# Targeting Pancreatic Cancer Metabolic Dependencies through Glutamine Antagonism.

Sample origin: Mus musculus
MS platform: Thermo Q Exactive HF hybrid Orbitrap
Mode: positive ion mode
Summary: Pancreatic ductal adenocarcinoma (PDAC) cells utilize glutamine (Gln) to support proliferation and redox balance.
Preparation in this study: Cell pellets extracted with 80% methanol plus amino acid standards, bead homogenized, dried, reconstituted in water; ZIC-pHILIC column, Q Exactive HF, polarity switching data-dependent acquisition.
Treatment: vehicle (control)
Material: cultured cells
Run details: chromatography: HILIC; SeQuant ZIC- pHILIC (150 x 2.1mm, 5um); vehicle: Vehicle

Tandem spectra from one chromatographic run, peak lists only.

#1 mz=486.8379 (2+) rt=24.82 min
strong (>30%): 128.9537 446.8461 486.8386
medium (5-30%): 62.9825 340.8819

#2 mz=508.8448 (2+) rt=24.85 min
strong (>30%): 128.9538 446.8462
medium (5-30%): 78.0080 78.0134 78.0242 78.0313 78.0369 78.0440 121.8876 121.9084 121.9325 209.6849 340.8809 487.6350
weak (<5%): 62.9827 77.9985 78.0174 109.7500 121.8591 121.8684 121.8783 121.9242

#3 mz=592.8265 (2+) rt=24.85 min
strong (>30%): 128.9537
medium (5-30%): 62.9825 446.8454 486.8388 552.8107
weak (<5%): 499.8294

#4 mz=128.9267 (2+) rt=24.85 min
strong (>30%): 62.9826
medium (5-30%): 61.9747 78.0132 78.0236 78.0371 108.9350 121.8941 121.9134 121.9293 121.9402
weak (<5%): 78.0444

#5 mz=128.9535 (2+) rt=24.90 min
strong (>30%): 62.9825 128.9537
medium (5-30%): 78.0144 121.9118
weak (<5%): 61.9746 78.0036 78.0256 78.0347 78.0487 109.8147 121.8895 121.9227 121.9398 121.9565

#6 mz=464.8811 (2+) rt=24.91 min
strong (>30%): 78.0124 78.0209 78.0265 78.0331 109.2228 121.8856 121.9146 121.9388 128.9536 209.5822 209.6072 340.8806 487.6169
medium (5-30%): 77.9771 78.0021 78.0160 78.0386 78.0452 121.8674 121.8957 121.9609 127.3960 180.5467 353.8665 358.8919 446.8467 487.6993 487.8062

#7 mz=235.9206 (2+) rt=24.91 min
strong (>30%): 128.9537 129.9571
medium (5-30%): 78.0014 78.0102 78.0157 78.0242 78.0319 78.0362 78.0482 108.6797 121.8677 121.8854 121.8964 121.9132 121.9278 121.9360 121.9501 146.9893 189.8817
weak (<5%): 62.9825 78.0433 108.6686 108.6879 121.9055 121.9591 126.7631 179.6687 212.8975

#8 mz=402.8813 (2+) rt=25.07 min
strong (>30%): 78.0123 78.0238 121.8874 121.9102 128.9539 340.8814 358.8919
medium (5-30%): 54.1965 78.0008 78.0328 78.0384 78.0471 86.3671 109.4280 110.7619 121.8658 121.9277 121.9386 121.9558 122.0024 127.6260 127.6392 210.8469 210.8728 234.9174 261.0417 275.5019 354.5589

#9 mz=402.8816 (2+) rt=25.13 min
strong (>30%): 78.0151 78.0216 78.0272 78.0366 121.8910 121.9130 121.9318 128.9538 210.1996 340.8827 358.8917
medium (5-30%): 54.1910 54.1967 77.9821 78.0026 78.0460 78.7460 93.7449 101.3052 109.5150 109.5247 121.8006 121.8665 121.9501 121.9603 210.2238 234.9181 301.4666

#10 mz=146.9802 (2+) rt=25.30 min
strong (>30%): 64.9280 78.0138 78.0379 121.8960 121.9113 121.9304 123.9647
medium (5-30%): 54.1892 77.9983 78.0063 78.0190 78.0273 78.0314 78.0425 78.0479 78.0529 94.4172 108.9210 108.9318 121.8708 121.8809 121.9042 121.9215 121.9427 121.9509 121.9620 127.0497 138.3339

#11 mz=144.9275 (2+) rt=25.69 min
strong (>30%): 62.9299 121.9665
medium (5-30%): 78.0130 78.0273 78.0387 121.8897 121.9074 121.9177 121.9299 121.9404 144.9278
weak (<5%): 78.0042 78.0221 121.8729

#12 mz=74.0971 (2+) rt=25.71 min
strong (>30%): 74.0972
medium (5-30%): 78.0157 78.0256 78.0309 78.0383 78.0434 78.0504
weak (<5%): 54.1799 54.1931 63.8343 77.9955 78.0060 78.0209 78.0350 93.7456 94.1677
